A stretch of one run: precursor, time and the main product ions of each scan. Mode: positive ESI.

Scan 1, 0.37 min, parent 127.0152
Mass = 64.979; 78.994; 94.987; 109.003; 112.997; 127.013
I = 1; 5; 12; 33; 7; 100

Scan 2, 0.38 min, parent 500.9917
Mass = 104.992; 172.978; 186.994; 254.982; 255.074; 268.997; 336.985; 337.073; 337.129; 351.000; 418.989; 419.078; 433.003; 500.991
I = 11; 10; 61; 45; 3; 100; 8; 6; 3; 11; 39; 6; 18; 51

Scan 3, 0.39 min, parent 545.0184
Mass = 135.002; 186.993; 217.004; 217.080; 268.997; 299.008; 299.083; 381.012; 381.085; 433.004; 463.014; 484.925; 545.017
I = 56; 7; 6; 13; 15; 100; 5; 12; 8; 5; 42; 3; 66

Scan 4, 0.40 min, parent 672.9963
Mass = 262.980; 344.984; 426.988; 508.990; 590.992; 672.997
I = 35; 100; 16; 66; 11; 54

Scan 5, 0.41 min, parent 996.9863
Mass = 186.995; 268.998; 351.001; 433.003; 515.007; 597.011; 668.970; 679.012; 750.976; 761.018; 832.976; 914.979; 996.986
I = 2; 20; 5; 27; 54; 10; 10; 20; 5; 3; 15; 5; 100

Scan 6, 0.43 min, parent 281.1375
Mass = 88.980; 121.028; 123.034; 149.023; 150.026; 151.028; 206.088; 207.091; 221.003; 221.116; 223.133; 263.112; 281.141
I = 2; 5; 3; 43; 64; 59; 13; 15; 2; 12; 4; 4; 100

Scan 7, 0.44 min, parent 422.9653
Mass = 104.992; 105.036; 186.995; 228.990; 258.957; 258.987; 259.133; 340.961; 362.981; 422.963
I = 33; 3; 64; 3; 14; 2; 3; 9; 5; 100

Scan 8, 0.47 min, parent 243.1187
Mass = 81.032; 141.053; 243.120
I = 6; 36; 100

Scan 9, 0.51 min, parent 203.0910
Mass = 55.056; 69.072; 82.997; 101.008; 101.948; 102.089; 111.002; 119.018; 123.116; 128.062; 131.048; 143.056; 144.052; 146.072; 161.026; 161.064; 161.096; 185.129; 186.113
I = 9; 8; 21; 100; 26; 10; 9; 20; 33; 6; 7; 55; 3; 14; 7; 34; 12; 4; 4

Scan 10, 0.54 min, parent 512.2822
Mass = 83.085; 100.113; 119.083; 125.105; 126.076; 126.099; 234.995; 327.197; 327.212; 392.125; 512.278
I = 4; 26; 2; 3; 6; 1; 2; 3; 2; 2; 100

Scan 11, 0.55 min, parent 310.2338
Mass = 101.058; 149.022; 250.177; 265.184; 293.176; 293.205; 310.235
I = 5; 4; 79; 11; 19; 10; 100

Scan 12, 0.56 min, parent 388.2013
Mass = 105.070; 106.074; 119.048; 121.064; 122.068; 129.055; 282.105; 370.172; 371.229; 371.315
I = 100; 52; 4; 8; 6; 4; 4; 4; 4; 4

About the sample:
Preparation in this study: Serum lipid extraction.
Run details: method: LC-QTOF positive mode; material: lipid standards; run type: standard
Title: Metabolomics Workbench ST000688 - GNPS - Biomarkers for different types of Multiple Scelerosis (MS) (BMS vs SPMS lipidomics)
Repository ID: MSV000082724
